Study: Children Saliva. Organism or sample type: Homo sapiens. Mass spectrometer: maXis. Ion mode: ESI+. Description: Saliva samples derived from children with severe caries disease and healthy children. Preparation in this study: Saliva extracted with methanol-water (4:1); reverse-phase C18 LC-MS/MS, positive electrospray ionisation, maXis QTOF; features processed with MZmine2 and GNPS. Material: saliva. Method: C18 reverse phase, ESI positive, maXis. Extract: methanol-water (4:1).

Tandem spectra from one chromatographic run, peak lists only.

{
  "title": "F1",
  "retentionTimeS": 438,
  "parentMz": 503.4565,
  "mass": [107.083, 157.010, 160.078, 197.097, 203.915, 225.041, 246.119, 253.211, 397.289, 406.112, 430.358, 431.374, 443.304, 483.383, 492.387, 501.373, 501.420, 503.462],
  "i": [31, 25, 33, 26, 26, 26, 34, 24, 28, 30, 41, 32, 23, 24, 25, 96, 25, 100]
}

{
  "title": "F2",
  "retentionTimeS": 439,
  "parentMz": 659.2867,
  "mass": [84.922, 153.005, 184.073, 229.002, 265.102, 287.104, 375.173, 394.087, 409.298, 533.251, 577.367, 639.304, 644.609, 645.578, 655.543, 657.398, 657.444, 659.285],
  "i": [5, 7, 8, 5, 7, 5, 5, 8, 7, 6, 5, 5, 8, 6, 5, 5, 5, 100]
}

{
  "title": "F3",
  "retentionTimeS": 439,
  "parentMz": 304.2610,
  "mass": [107.137, 113.064, 137.012, 161.133, 172.976, 181.096, 264.227, 265.061, 266.223, 275.144, 285.167, 298.919, 302.145],
  "i": [41, 75, 68, 43, 68, 79, 12, 82, 71, 59, 100, 90, 49]
}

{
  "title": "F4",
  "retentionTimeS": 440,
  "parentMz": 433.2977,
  "mass": [133.109, 178.998, 180.985, 184.073, 194.998, 195.103, 213.004, 229.007, 241.162, 248.016, 264.259, 267.093, 359.026, 361.330, 393.264, 398.487, 417.096, 433.298],
  "i": [17, 18, 20, 47, 34, 18, 39, 39, 30, 27, 15, 24, 45, 18, 31, 21, 15, 100]
}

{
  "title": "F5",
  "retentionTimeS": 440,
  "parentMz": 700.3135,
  "mass": [117.083, 118.089, 184.073, 241.998, 264.273, 329.088, 337.019, 391.193, 419.291, 581.254, 582.270, 637.313, 638.311, 659.288, 660.296, 661.306, 671.577, 700.315],
  "i": [3, 3, 4, 3, 3, 4, 3, 3, 3, 5, 3, 9, 6, 100, 40, 7, 3, 14]
}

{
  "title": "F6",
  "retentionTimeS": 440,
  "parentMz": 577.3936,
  "mass": [95.087, 201.182, 224.989, 230.146, 239.002, 240.012, 240.991, 246.117, 254.962, 270.997, 307.061, 325.074, 341.075, 346.955, 509.297, 575.302, 575.466, 575.522],
  "i": [36, 43, 100, 35, 72, 49, 76, 35, 58, 51, 46, 44, 35, 37, 66, 35, 36, 38]
}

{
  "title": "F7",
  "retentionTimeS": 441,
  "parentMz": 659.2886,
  "mass": [101.069, 184.072, 207.006, 290.254, 318.201, 320.265, 327.260, 360.023, 415.944, 484.777, 541.956, 626.578, 638.546, 640.306, 642.604, 643.598, 656.692, 659.298],
  "i": [11, 20, 9, 9, 9, 10, 12, 9, 9, 9, 9, 11, 11, 10, 10, 11, 11, 100]
}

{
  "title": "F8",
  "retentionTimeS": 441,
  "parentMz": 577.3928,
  "mass": [119.085, 120.996, 127.074, 183.147, 197.008, 221.934, 224.988, 238.963, 240.981, 241.003, 254.998, 309.082, 327.094, 339.091, 409.169, 493.268, 509.281, 577.396],
  "i": [23, 19, 18, 20, 21, 19, 100, 22, 30, 42, 28, 29, 18, 22, 43, 23, 19, 48]
}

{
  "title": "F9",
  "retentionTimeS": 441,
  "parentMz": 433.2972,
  "mass": [103.074, 139.137, 194.995, 210.993, 213.008, 230.006, 230.981, 239.229, 278.248, 280.087, 283.083, 303.145, 328.173, 388.794, 392.132, 396.337, 405.747, 433.301],
  "i": [23, 19, 30, 18, 28, 22, 22, 16, 15, 16, 15, 16, 16, 23, 22, 18, 17, 100]
}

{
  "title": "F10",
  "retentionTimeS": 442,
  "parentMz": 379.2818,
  "mass": [113.085, 137.056, 156.139, 163.083, 169.087, 184.065, 189.160, 251.041, 264.294, 265.264, 277.150, 297.828, 302.146, 336.255, 339.254, 341.110, 377.242, 379.285],
  "i": [13, 14, 18, 15, 19, 11, 17, 13, 13, 11, 12, 11, 17, 12, 14, 13, 18, 100]
}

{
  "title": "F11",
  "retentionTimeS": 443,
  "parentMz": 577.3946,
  "mass": [157.119, 181.157, 213.034, 221.122, 224.989, 225.988, 237.193, 238.971, 240.988, 347.369, 425.199, 499.322, 500.318, 506.375, 574.434, 575.383, 575.880, 577.396],
  "i": [39, 46, 41, 35, 100, 34, 44, 44, 58, 34, 53, 43, 34, 36, 37, 40, 42, 94]
}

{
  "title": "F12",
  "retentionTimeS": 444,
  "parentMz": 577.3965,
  "mass": [166.990, 175.135, 184.071, 224.985, 238.969, 240.983, 295.261, 309.080, 325.086, 341.113, 354.231, 425.221, 495.285, 509.292, 510.289, 557.414, 575.373, 575.885],
  "i": [39, 44, 66, 100, 45, 45, 87, 91, 53, 40, 42, 49, 47, 78, 46, 40, 71, 51]
}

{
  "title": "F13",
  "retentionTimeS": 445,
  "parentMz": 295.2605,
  "mass": [111.107, 159.096, 199.171, 225.183, 228.080, 230.900, 252.954, 254.860, 279.265, 293.205, 293.246, 295.261],
  "i": [5, 6, 9, 3, 5, 4, 4, 7, 5, 10, 5, 100]
}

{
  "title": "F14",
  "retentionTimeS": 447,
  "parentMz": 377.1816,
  "mass": [102.984, 118.962, 190.983, 191.986, 192.977, 208.993, 318.273, 361.333, 375.253, 375.331, 377.182],
  "i": [53, 4, 100, 16, 9, 12, 4, 3, 3, 3, 2]
}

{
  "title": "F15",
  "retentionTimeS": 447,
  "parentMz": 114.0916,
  "mass": [86.064, 102.011, 114.091],
  "i": [7, 6, 100]
}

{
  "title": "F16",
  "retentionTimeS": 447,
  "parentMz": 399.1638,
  "mass": [113.132, 121.969, 155.004, 170.076, 184.069, 214.996, 263.204, 271.152, 282.957, 295.911, 314.119, 321.244, 329.182, 356.194, 379.323, 397.207, 397.382, 399.164],
  "i": [7, 7, 11, 11, 11, 8, 7, 7, 7, 9, 9, 8, 9, 9, 13, 7, 18, 100]
}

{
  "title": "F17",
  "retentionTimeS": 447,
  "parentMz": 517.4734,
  "mass": [123.120, 163.076, 193.086, 206.124, 218.903, 240.099, 282.053, 299.063, 363.200, 378.338, 416.396, 433.097, 444.385, 445.384, 446.395, 479.086, 490.350, 517.470],
  "i": [15, 4, 4, 5, 5, 5, 5, 4, 4, 6, 6, 6, 21, 8, 10, 4, 5, 100]
}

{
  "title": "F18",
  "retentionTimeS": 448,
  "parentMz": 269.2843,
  "mass": [84.089, 93.076, 125.131, 153.164, 228.177, 228.266, 229.026],
  "i": [64, 100, 99, 97, 51, 39, 59]
}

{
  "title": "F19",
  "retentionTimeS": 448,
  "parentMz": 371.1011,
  "mass": [116.052, 125.135, 149.031, 225.057, 250.966, 267.001, 268.983, 271.153, 281.048, 285.006, 286.022, 299.058, 300.054, 308.029, 355.071, 356.069, 357.069, 369.290],
  "i": [20, 22, 19, 17, 44, 56, 34, 17, 27, 53, 20, 19, 17, 18, 100, 23, 18, 21]
}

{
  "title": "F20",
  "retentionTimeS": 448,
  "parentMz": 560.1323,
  "mass": [165.163, 201.143, 208.013, 249.151, 284.043, 286.026, 293.143, 313.167, 358.065, 373.101, 374.102, 375.099, 466.335, 504.652, 507.115, 525.311, 558.417, 560.131],
  "i": [5, 5, 4, 4, 4, 4, 6, 4, 7, 9, 5, 5, 4, 6, 5, 4, 5, 100]
}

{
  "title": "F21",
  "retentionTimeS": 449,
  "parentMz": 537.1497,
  "mass": [163.991, 207.036, 223.063, 225.041, 266.996, 267.997, 281.051, 283.041, 285.012, 299.057, 355.075, 356.065, 357.065, 371.101, 371.952, 373.094, 534.518, 535.381],
  "i": [15, 19, 88, 20, 73, 24, 45, 22, 18, 26, 73, 35, 23, 100, 16, 18, 27, 15]
}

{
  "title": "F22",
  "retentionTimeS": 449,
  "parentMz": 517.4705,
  "mass": [83.085, 101.053, 123.115, 165.094, 168.050, 184.081, 185.056, 299.058, 312.191, 326.969, 378.337, 379.328, 444.388, 445.384, 446.401, 496.321, 515.404, 517.472],
  "i": [5, 4, 7, 6, 5, 4, 5, 5, 5, 6, 11, 4, 39, 14, 9, 6, 9, 100]
}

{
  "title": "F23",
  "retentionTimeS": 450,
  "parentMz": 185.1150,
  "mass": [117.980, 126.965, 127.974, 140.995, 143.960, 145.099, 158.874, 161.970, 185.116],
  "i": [19, 7, 6, 5, 5, 6, 2, 8, 100]
}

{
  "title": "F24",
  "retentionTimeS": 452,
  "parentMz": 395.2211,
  "mass": [120.993, 173.012, 185.013, 189.008, 199.023, 213.042, 227.059, 313.167, 315.157, 331.177, 349.188, 351.180, 353.286, 354.193, 372.207, 373.210, 374.198, 395.222],
  "i": [21, 33, 23, 37, 33, 25, 22, 73, 28, 87, 72, 38, 22, 29, 100, 30, 56, 45]
}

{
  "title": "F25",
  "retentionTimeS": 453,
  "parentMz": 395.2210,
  "mass": [91.052, 126.082, 141.017, 180.061, 184.072, 187.023, 260.008, 314.171, 331.125, 331.185, 333.183, 349.184, 350.191, 351.182, 367.194, 372.204, 379.306, 393.341],
  "i": [35, 30, 43, 32, 32, 36, 30, 29, 42, 46, 39, 47, 32, 35, 47, 100, 61, 29]
}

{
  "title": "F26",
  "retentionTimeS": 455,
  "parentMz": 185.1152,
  "mass": [118.984, 142.992, 143.950, 144.959, 145.087, 145.107, 145.953, 158.120, 163.115, 181.949, 185.116],
  "i": [8, 6, 8, 2, 7, 6, 6, 8, 14, 1, 100]
}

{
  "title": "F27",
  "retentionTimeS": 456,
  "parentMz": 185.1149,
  "mass": [99.974, 114.971, 143.958, 158.124, 161.976, 163.112, 185.116],
  "i": [9, 5, 12, 8, 4, 6, 100]
}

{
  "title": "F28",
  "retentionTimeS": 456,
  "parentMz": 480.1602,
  "mass": [116.053, 140.148, 172.115, 173.122, 184.083, 208.986, 227.020, 255.989, 308.046, 382.070, 437.802, 439.130, 440.137, 441.130, 441.222, 442.150, 448.281, 477.345],
  "i": [16, 4, 37, 6, 3, 3, 3, 3, 3, 5, 4, 100, 15, 51, 3, 3, 3, 3]
}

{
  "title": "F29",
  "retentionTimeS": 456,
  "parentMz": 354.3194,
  "mass": [85.104, 99.062, 111.139, 115.058, 138.137, 184.098, 191.186, 202.166, 263.081, 264.273, 293.176, 313.289, 331.304, 335.299, 341.225, 344.711, 352.322, 354.320],
  "i": [17, 11, 12, 13, 13, 10, 12, 10, 11, 10, 14, 25, 70, 10, 12, 14, 10, 100]
}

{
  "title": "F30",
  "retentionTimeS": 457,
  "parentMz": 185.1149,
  "mass": [97.062, 99.970, 114.962, 117.977, 119.972, 127.976, 161.966, 163.121, 167.139, 180.978, 185.116],
  "i": [10, 20, 9, 5, 8, 10, 10, 20, 9, 11, 100]
}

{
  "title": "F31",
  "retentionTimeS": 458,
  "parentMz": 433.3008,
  "mass": [164.986, 179.001, 184.077, 194.996, 198.992, 229.003, 229.078, 249.080, 250.075, 252.010, 266.988, 281.097, 321.207, 358.300, 389.779, 397.784, 413.329, 431.345],
  "i": [100, 81, 49, 42, 40, 55, 41, 66, 39, 47, 39, 55, 61, 42, 39, 39, 51, 73]
}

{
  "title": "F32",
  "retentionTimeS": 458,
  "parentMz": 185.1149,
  "mass": [117.957, 117.980, 119.976, 142.933, 143.934, 143.964, 144.024, 163.113, 181.104, 185.113],
  "i": [4, 9, 3, 5, 3, 15, 1, 7, 5, 100]
}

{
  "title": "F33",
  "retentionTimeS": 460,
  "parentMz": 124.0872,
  "mass": [105.954, 114.976, 115.963, 124.085],
  "i": [10, 10, 9, 100]
}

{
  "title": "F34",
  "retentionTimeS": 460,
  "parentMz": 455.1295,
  "mass": [110.066, 121.103, 142.095, 144.993, 165.054, 196.993, 268.077, 291.192, 352.116, 385.250, 400.214, 422.221, 431.211, 452.281, 453.129, 453.282, 453.381, 455.127],
  "i": [32, 32, 27, 52, 37, 32, 29, 35, 34, 34, 30, 33, 35, 36, 34, 65, 29, 100]
}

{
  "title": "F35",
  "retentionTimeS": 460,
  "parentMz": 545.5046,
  "mass": [117.118, 123.115, 209.087, 337.155, 340.125, 388.362, 404.960, 406.370, 433.312, 466.980, 470.406, 472.419, 475.443, 479.065, 534.846, 543.341, 543.485, 545.503],
  "i": [3, 11, 3, 4, 4, 4, 6, 3, 7, 4, 4, 7, 5, 3, 3, 3, 19, 100]
}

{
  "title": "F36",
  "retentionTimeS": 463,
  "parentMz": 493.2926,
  "mass": [240.108, 251.051, 252.056, 257.217, 283.115, 307.105, 363.172, 365.163, 413.192, 419.236, 419.777, 437.249, 461.251, 475.294, 476.293, 476.314, 491.320, 493.295],
  "i": [10, 56, 11, 12, 12, 15, 89, 10, 10, 44, 23, 14, 13, 100, 29, 23, 11, 30]
}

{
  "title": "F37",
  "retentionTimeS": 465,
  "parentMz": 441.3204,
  "mass": [101.090, 121.097, 159.066, 178.054, 184.073, 193.031, 207.088, 231.161, 265.256, 271.152, 299.256, 323.221, 357.297, 381.295, 401.784, 425.297, 429.254, 441.322],
  "i": [17, 11, 100, 15, 32, 13, 13, 12, 14, 25, 12, 15, 14, 72, 11, 13, 12, 41]
}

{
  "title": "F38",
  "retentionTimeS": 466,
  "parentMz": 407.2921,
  "mass": [152.078, 167.103, 184.073, 185.134, 186.072, 203.086, 209.190, 227.179, 236.989, 264.275, 326.061, 342.778, 361.123, 367.220, 370.020, 386.039, 405.334, 407.296],
  "i": [12, 12, 100, 13, 12, 13, 10, 12, 10, 21, 14, 16, 9, 12, 9, 19, 11, 17]
}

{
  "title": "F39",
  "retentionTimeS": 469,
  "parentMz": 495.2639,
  "mass": [157.084, 169.011, 184.066, 185.112, 205.194, 228.125, 276.064, 277.177, 298.939, 365.338, 417.909, 444.288, 463.295, 479.384, 480.366, 481.023, 493.351, 495.257],
  "i": [40, 22, 13, 13, 14, 15, 14, 16, 13, 15, 18, 18, 16, 14, 20, 13, 19, 100]
}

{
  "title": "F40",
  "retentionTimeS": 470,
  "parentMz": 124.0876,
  "mass": [82.948, 124.086],
  "i": [8, 100]
}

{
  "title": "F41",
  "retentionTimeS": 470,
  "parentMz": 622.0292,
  "mass": [121.017, 137.004, 149.947, 195.991, 202.125, 225.929, 252.930, 290.928, 296.955, 309.951, 323.232, 445.291, 454.407, 477.984, 522.962, 540.011, 619.417, 622.027],
  "i": [19, 24, 12, 9, 11, 13, 9, 12, 14, 11, 9, 12, 10, 14, 10, 14, 18, 100]
}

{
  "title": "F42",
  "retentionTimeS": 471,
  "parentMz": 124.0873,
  "mass": [116.972, 124.087],
  "i": [9, 100]
}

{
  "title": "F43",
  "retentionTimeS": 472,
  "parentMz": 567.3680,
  "mass": [183.163, 185.115, 240.956, 276.163, 277.177, 278.178, 279.191, 282.277, 305.257, 313.181, 327.161, 328.170, 329.174, 394.408, 436.360, 445.213, 552.466, 567.367],
  "i": [2, 4, 3, 3, 50, 5, 10, 2, 3, 2, 30, 6, 9, 2, 2, 2, 3, 100]
}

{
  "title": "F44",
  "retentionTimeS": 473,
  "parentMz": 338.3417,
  "mass": [109.100, 111.084, 124.116, 137.098, 162.140, 163.154, 175.143, 207.210, 212.200, 213.200, 259.210, 262.214, 263.263, 319.307, 321.317, 336.254, 336.352, 338.345],
  "i": [15, 17, 17, 22, 15, 15, 14, 16, 20, 18, 17, 15, 17, 21, 22, 22, 15, 100]
}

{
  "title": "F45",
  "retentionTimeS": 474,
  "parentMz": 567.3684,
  "mass": [151.148, 227.215, 277.177, 278.149, 278.180, 279.192, 327.160, 327.337, 328.171, 329.172, 402.188, 408.261, 434.295, 455.342, 521.760, 525.312, 565.169, 567.368],
  "i": [3, 2, 68, 2, 12, 14, 42, 2, 7, 10, 2, 3, 3, 2, 2, 2, 4, 100]
}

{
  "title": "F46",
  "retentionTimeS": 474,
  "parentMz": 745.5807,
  "mass": [184.075, 224.990, 225.023, 238.963, 239.004, 240.987, 254.998, 256.978, 309.079, 325.073, 327.093, 339.092, 339.110, 411.175, 493.260, 593.389, 677.490, 745.583],
  "i": [28, 58, 13, 17, 55, 22, 36, 31, 12, 29, 12, 15, 13, 12, 14, 12, 29, 100]
}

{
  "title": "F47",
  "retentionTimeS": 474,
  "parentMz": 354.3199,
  "mass": [101.042, 109.097, 139.077, 161.100, 164.138, 185.169, 229.120, 249.184, 249.206, 274.132, 294.269, 309.338, 326.310, 331.310, 332.037, 332.269, 332.308, 354.318],
  "i": [22, 16, 15, 13, 13, 14, 14, 25, 22, 24, 16, 13, 13, 100, 13, 15, 38, 69]
}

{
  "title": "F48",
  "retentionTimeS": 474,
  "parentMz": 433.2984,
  "mass": [149.029, 165.984, 180.980, 194.998, 197.004, 198.989, 214.981, 220.035, 221.034, 229.000, 281.106, 381.266, 388.924, 399.336, 412.288, 431.358, 431.399, 433.296],
  "i": [12, 10, 15, 20, 14, 16, 12, 10, 11, 17, 17, 11, 10, 10, 10, 12, 10, 100]
}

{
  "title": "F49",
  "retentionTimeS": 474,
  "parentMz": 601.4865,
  "mass": [163.156, 164.994, 176.986, 179.000, 180.978, 181.002, 182.128, 194.996, 196.058, 197.012, 213.007, 214.984, 229.004, 263.095, 265.071, 267.083, 585.423, 601.481],
  "i": [6, 6, 6, 14, 12, 8, 6, 19, 8, 10, 11, 9, 6, 7, 10, 7, 6, 100]
}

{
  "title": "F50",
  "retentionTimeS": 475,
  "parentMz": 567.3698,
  "mass": [97.064, 134.069, 171.018, 173.169, 193.027, 194.999, 211.025, 277.178, 278.181, 279.199, 327.161, 328.166, 329.175, 401.238, 552.888, 565.346, 565.462, 567.370],
  "i": [4, 4, 4, 4, 5, 4, 6, 67, 9, 6, 32, 4, 7, 4, 3, 6, 5, 100]
}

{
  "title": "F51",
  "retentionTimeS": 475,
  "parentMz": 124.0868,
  "mass": [105.952, 124.088],
  "i": [6, 100]
}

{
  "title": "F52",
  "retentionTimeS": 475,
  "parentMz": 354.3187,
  "mass": [113.080, 161.092, 167.015, 174.118, 176.122, 177.088, 183.141, 225.099, 245.221, 249.181, 313.296, 331.260, 331.302, 332.311, 336.355, 337.279, 352.333, 354.318],
  "i": [7, 11, 8, 7, 7, 13, 10, 9, 8, 36, 16, 7, 60, 7, 8, 7, 13, 100]
}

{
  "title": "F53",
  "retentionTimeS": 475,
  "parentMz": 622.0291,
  "mass": [121.014, 191.958, 195.038, 203.112, 206.144, 223.932, 263.939, 269.933, 278.281, 282.195, 297.247, 307.933, 311.955, 358.310, 427.191, 540.011, 619.107, 622.027],
  "i": [12, 6, 6, 7, 8, 6, 5, 8, 7, 6, 7, 6, 7, 8, 7, 8, 8, 100]
}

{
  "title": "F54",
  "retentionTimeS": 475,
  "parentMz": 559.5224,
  "mass": [123.115, 179.004, 194.993, 199.103, 225.042, 229.001, 274.105, 292.255, 379.030, 420.344, 420.382, 420.967, 486.424, 487.431, 488.447, 527.506, 541.298, 559.520],
  "i": [10, 5, 7, 6, 7, 5, 5, 5, 5, 5, 24, 4, 41, 9, 6, 6, 5, 100]
}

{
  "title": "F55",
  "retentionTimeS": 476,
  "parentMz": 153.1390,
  "mass": [111.067, 124.097, 153.139],
  "i": [10, 11, 100]
}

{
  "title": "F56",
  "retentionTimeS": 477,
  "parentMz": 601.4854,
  "mass": [164.988, 178.999, 179.021, 194.997, 196.974, 197.006, 197.027, 198.989, 213.005, 214.989, 215.012, 229.001, 263.095, 265.071, 267.084, 283.075, 599.404, 601.485],
  "i": [8, 18, 8, 9, 9, 7, 9, 7, 12, 8, 10, 27, 8, 7, 16, 8, 14, 100]
}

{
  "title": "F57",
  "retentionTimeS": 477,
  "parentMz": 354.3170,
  "mass": [94.999, 99.064, 125.084, 147.084, 153.162, 161.094, 165.161, 222.189, 231.028, 249.183, 251.286, 265.181, 293.286, 313.289, 331.302, 332.303, 337.316, 354.321],
  "i": [10, 16, 11, 10, 12, 16, 14, 12, 10, 47, 13, 13, 13, 22, 55, 11, 13, 100]
}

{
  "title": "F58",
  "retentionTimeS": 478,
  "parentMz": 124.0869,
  "mass": [107.030, 107.065, 115.962, 124.089],
  "i": [13, 14, 16, 100]
}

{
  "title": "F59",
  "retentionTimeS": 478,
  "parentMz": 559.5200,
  "mass": [123.115, 192.978, 193.015, 219.112, 226.045, 239.125, 271.006, 271.084, 378.390, 379.214, 420.387, 441.422, 486.430, 487.438, 488.442, 489.450, 517.358, 559.521],
  "i": [6, 3, 2, 3, 3, 2, 3, 2, 2, 5, 5, 3, 20, 8, 8, 3, 3, 100]
}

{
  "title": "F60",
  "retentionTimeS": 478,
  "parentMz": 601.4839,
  "mass": [179.000, 180.003, 180.979, 195.002, 197.014, 210.989, 214.986, 228.999, 249.079, 250.184, 261.079, 263.092, 281.104, 283.096, 298.116, 399.240, 599.442, 601.484],
  "i": [27, 7, 4, 4, 9, 5, 11, 11, 7, 4, 4, 4, 8, 5, 5, 4, 7, 100]
}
